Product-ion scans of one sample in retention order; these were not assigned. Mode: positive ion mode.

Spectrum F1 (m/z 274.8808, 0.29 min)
strong (>30%): 273.1664
medium (5-30%): 273.1323
weak (<5%): 217.0794

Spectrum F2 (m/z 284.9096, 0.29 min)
strong (>30%): 240.2321
medium (5-30%): 183.1746 217.0781 241.2345
weak (<5%): 151.0716 206.8923

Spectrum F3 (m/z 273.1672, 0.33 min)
strong (>30%): 273.1660
medium (5-30%): 150.9991 151.0730 166.9944 185.0034 194.9885 195.0975 212.9994 231.0930 239.0606 255.0911 257.0701
weak (<5%): 152.0728 157.0076 157.1040 159.0358 175.0278 187.0221 195.0289 197.0743 199.0638 213.0998 214.0872 217.0752 229.0760 233.0726 237.0805 245.0676 263.0749 269.1055 271.0855 271.1555

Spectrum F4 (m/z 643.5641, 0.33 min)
strong (>30%): 431.2728 643.5654
medium (5-30%): 177.0487 235.1298 249.1118 251.1241 255.0597 257.1137 287.1156 305.1698 331.1870 333.1966 335.2174 351.1855 352.1873 361.3078 363.2148 369.1932 370.1953 371.2043 383.1745 432.2820 447.2428 448.2462 453.2636 465.2498 466.2502 525.2492 527.2626 640.4029 641.4042
weak (<5%): 259.0884 271.0916 337.2057 371.1708 641.3401

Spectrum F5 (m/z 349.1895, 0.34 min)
strong (>30%): 269.1359 349.1938
medium (5-30%): 155.0687 167.0832 174.9457 195.0684 195.0942 196.0855 213.1021 219.1053 221.1119 223.0944 229.0655 231.0510 231.1072 232.1038 233.0739 243.0619 245.0740 247.0839 255.0935 261.1004 269.0984 270.1089 270.1367 271.0913 273.1005 274.1009 291.1116 333.1765 347.1855
weak (<5%): 177.0491 179.0208 288.0394

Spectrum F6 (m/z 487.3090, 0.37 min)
strong (>30%): 355.2636
medium (5-30%): 145.1002 213.1616 245.1531 337.2519 356.2667 373.2744
weak (<5%): 147.1173 157.0995 159.1168 185.1324 199.1504 215.1783 227.1436 227.1791 247.1711 249.1091 261.1824 263.1243 273.1014 319.2413 357.2731 374.2764

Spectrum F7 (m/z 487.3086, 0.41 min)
strong (>30%): 355.2631
medium (5-30%): 213.1626 245.1529 356.2665 357.2705 373.2738
weak (<5%): 145.1005 147.1152 159.1181 199.1466 207.1359 227.1433 227.1782 247.1677 254.2023 261.1851 273.1012 319.2406 337.2529 374.2755

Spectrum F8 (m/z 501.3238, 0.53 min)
strong (>30%): 369.2780 370.2863
medium (5-30%): 155.1046 177.0487 187.1494 199.1456 211.1504 213.1653 227.1427 227.1773 228.1437 229.0713 241.1951 247.0831 249.1131 253.1411 259.1682 269.1066 269.1361 270.1366 271.0752 275.0600 275.1978 285.0988 287.1165 288.1167 289.1224 291.1159 305.1721 319.2410 320.2523 337.2526 367.1848 371.2898 387.2865 423.1992

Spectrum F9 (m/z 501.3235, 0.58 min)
strong (>30%): 369.2777
medium (5-30%): 159.1151 177.0496 213.1632 227.1437 227.1802 241.1942 251.0945 261.1838 269.1369 270.1394 287.1222 319.2467 337.2494 356.2659 370.2823 371.2745 387.2831
weak (<5%): 145.0962 157.1033 171.1166 193.1221 199.1468 209.1519 233.0876 253.0743 253.1428 269.1037 271.0959 273.1234 303.1170 385.1803 388.2965

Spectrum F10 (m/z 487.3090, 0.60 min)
strong (>30%): 355.2630 356.2661
medium (5-30%): 159.1157 213.1631 245.1521 373.2743
weak (<5%): 145.1006 147.1161 161.1335 199.1470 209.1319 215.1781 227.1422 227.1793 247.1696 254.2015 255.2069 261.1844 273.1844 319.2398 337.2516 338.2569 357.2687 374.2753

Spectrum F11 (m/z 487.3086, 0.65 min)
strong (>30%): 355.2626
medium (5-30%): 213.1640 245.1516 337.2519 356.2670 373.2745
weak (<5%): 145.1015 147.1155 159.1165 161.1321 173.1336 185.1316 199.1484 227.1778 247.1685 255.2064 259.1690 261.1820 319.2413 357.2680 374.2768

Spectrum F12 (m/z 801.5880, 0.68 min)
strong (>30%): 355.2627 373.2734
medium (5-30%): 337.2518 356.2674 357.2773 374.2769
weak (<5%): 245.1518 358.2784

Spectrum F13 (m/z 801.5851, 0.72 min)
strong (>30%): 355.2631 373.2737
medium (5-30%): 337.2519 356.2654 357.2752 374.2764
weak (<5%): 213.1618 245.1548 247.1706 358.2797

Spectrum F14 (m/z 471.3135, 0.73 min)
strong (>30%): 355.2631
medium (5-30%): 145.1031 159.1166 161.1336 195.1368 199.1507 201.1594 213.1655 227.1803 241.1958 247.1673 251.0922 257.1076 262.1821 273.1846 287.1209 337.2538 356.2653 357.1982 357.2769 358.2868 373.2730 431.2863
weak (<5%): 295.1411 320.2509

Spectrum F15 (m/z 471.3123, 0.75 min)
strong (>30%): 355.2621
medium (5-30%): 161.1300 173.1333 215.1794 221.1511 227.1433 227.1776 235.1624 245.1481 247.1723 337.2543 356.2660 357.2801 373.2762 374.2826 431.2751
weak (<5%): 313.2104 319.2421 320.2443 395.2181

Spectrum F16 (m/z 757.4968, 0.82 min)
strong (>30%): 349.1996 351.2140 355.2624
medium (5-30%): 277.2163 278.2188 293.2131 337.2535 350.2008 352.2188 356.2691 357.2737 369.1866 373.2743 374.2803
weak (<5%): 149.1321 155.1059 161.1297 185.1087 241.1996 245.1516 246.1612 273.1843 275.2000 287.2006 295.2298 311.2213 312.2242 331.1889 333.2041 347.1840 353.1954 353.2320 365.1942 383.2074 431.2791 432.2863

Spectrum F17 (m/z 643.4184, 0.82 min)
strong (>30%): 235.1315 431.2767
medium (5-30%): 335.2155 355.2643 432.2818 449.2820
weak (<5%): 236.1354 269.1014 287.1168 316.2262 331.1883 333.1663 341.1521 349.1989 351.2130 353.1926 356.2690 367.1956 433.2885 465.2490 591.3593 592.3739 609.3793

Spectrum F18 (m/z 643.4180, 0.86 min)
strong (>30%): 431.2776
medium (5-30%): 235.1315 355.2626 432.2799 433.2829 449.2891
weak (<5%): 236.1330 297.1704 329.1714 331.1870 333.1996 335.2200 349.2036 357.2684 369.1868 383.2068 591.3620 609.3762

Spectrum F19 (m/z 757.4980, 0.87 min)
strong (>30%): 277.2167 349.1983 351.2137 355.2644 356.2668 373.2744
medium (5-30%): 245.1508 278.2215 295.2332 337.2526 347.1808 350.2018 352.2188 353.2307 367.2022 374.2819
weak (<5%): 155.1058 213.1628 221.1149 247.1669 259.2118 276.2339 293.2105 311.2216 313.1936 319.2380 331.1967 332.2066 333.2025 335.2169 353.1937 355.1823 357.2664 369.1837 383.2039 431.2767

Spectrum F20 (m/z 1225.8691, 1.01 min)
strong (>30%): 355.2630 373.2737
medium (5-30%): 356.2658 374.2772 391.2833 799.5709 817.5826 818.5872
weak (<5%): 375.2788 800.5761 819.5901

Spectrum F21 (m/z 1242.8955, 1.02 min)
strong (>30%): 355.2634 373.2738 426.3209 817.5829
medium (5-30%): 356.2660 374.2776 391.2836 427.3250 431.2764 799.5731 818.5856 819.5876 834.6021 839.5644
weak (<5%): 357.2697 375.2805 392.2894 428.3279 432.2802 800.5734 820.5872 835.6137 840.5684

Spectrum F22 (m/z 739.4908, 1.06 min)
strong (>30%): 355.2637 356.2668
medium (5-30%): 151.1140 173.1179 195.1368 213.1618 263.2082 277.2152 278.2208 293.2089 309.2040 313.1888 331.1834 333.2025 335.2215 337.2476 349.1979 350.1955 351.2082 357.2752 373.2713 374.2764 383.2071 413.1763 413.2699 431.2812
weak (<5%): 259.1719 273.1799 292.2023 321.2552 338.2564 351.1520 369.1846 369.2771 389.1501 411.2397

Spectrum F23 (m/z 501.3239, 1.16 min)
strong (>30%): 369.2783
medium (5-30%): 161.1303 213.1643 215.1771 227.1426 319.2437 337.2524 367.1834 370.2843 371.2850 387.2923
weak (<5%): 157.1025 167.1032 171.1162 173.1277 183.1197 209.1319 239.1790 287.2003 295.2314 388.2950

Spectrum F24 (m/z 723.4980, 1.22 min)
strong (>30%): 277.2157 313.1938 335.2190 357.2790
medium (5-30%): 149.1302 163.1461 175.1469 185.1323 207.1359 261.1853 275.2032 278.2180 295.2253 315.1898 317.2056 331.2030 333.1984 336.2224 337.2120 349.2011 351.1816 355.2034 355.2650 358.2819 365.1644 369.1876 370.1922 371.1910 372.1994 373.1947 374.1939 375.1725 377.2283 383.1666 383.2025 413.2591

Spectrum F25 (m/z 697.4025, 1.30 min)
strong (>30%): 349.1978
medium (5-30%): 223.0897 277.2168 333.1945 335.2188 347.1806 349.1505 350.2013 351.2097 353.2106 367.1469 367.1949 369.1930 371.1970 383.2013 384.2108 385.1669
weak (<5%): 195.1000 207.1021 257.1229 259.1029 261.1040 267.0546 269.1365 291.2018 313.1937 315.1915 337.1979 337.2265 352.2112 354.2141 368.2007 369.2726 373.1745 387.1676 397.1923

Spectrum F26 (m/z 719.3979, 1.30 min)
strong (>30%): 335.2172 357.2780 371.1955
medium (5-30%): 155.1081 161.1311 229.0738 275.1979 277.2163 293.2097 295.2270 309.2038 313.1928 317.2090 329.1727 333.2031 336.2229 337.1957 349.2022 353.2126 354.2211 355.2163 355.2649 367.1760 369.1873 369.2767 372.1990 373.1877
weak (<5%): 163.1483 171.0984 317.1076 325.1937 358.2826 363.2122 374.1907 387.2056 393.2269

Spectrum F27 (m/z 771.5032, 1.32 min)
strong (>30%): 349.1981 369.2787 387.2887
medium (5-30%): 195.1325 273.0946 277.2156 295.2220 313.1913 335.2208 337.2582 347.1818 349.1505 350.1973 351.2096 355.2595 356.2700 357.2783 369.1982 370.2809 373.2689 383.2052 388.2912 412.2194 414.2716 445.2891 459.2635
weak (<5%): 223.0952 260.1760 353.1921 353.2323 367.1727 372.1969 383.1704 395.2349 421.2520 443.2196

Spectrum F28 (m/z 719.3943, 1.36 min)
strong (>30%): 335.2201 357.2792 371.1958
medium (5-30%): 277.2158 313.1934 317.2101 336.2209 337.2207 349.2001 353.2171 354.2172 355.2586 369.1860 372.1996 373.1924 374.1965 383.2057
weak (<5%): 161.1319 195.1382 207.1359 278.2172 291.1948 293.2147 309.2058 318.2057 327.0800 333.1998 355.1629 355.2212 363.2061 367.1538 370.1835 374.1719 387.1998 412.2194 413.2523

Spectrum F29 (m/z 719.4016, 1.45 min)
strong (>30%): 335.2187 357.2778 371.1961
medium (5-30%): 277.2170 313.1913 317.2077 331.1926 336.2198 353.2173 355.2624 369.1860 372.1987 373.1908 383.2039
weak (<5%): 149.1321 161.1325 215.1821 221.1528 231.2110 243.2129 259.2067 275.2028 293.2081 295.1797 295.2281 318.2122 325.1957 333.1992 337.2257 354.2199 356.2678 367.1527 369.2808 374.1828 389.1980 413.2633

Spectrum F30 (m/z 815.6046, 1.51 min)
strong (>30%): 369.2791 387.2899
medium (5-30%): 337.2534 355.2640 357.2800 370.2822 371.2853 388.2934
weak (<5%): 147.1163 159.1164 195.0976 213.1663 227.1458 259.1741 277.2173 319.2401 338.2593 356.2682 373.2704 374.2787 383.1748 383.2060 389.2940 391.2140 391.2447 405.2990

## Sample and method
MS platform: maXis
Study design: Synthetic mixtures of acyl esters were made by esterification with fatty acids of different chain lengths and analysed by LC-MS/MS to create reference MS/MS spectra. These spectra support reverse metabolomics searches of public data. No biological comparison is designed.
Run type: standard
Method: LC-MS/MS, maXis Q-ToF, positive mode
Material: synthetic acyl ester mixture with fatty acid C18:2
Data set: Synthetic mixtures of acyl esters
Keywords: acyl esters, lipid
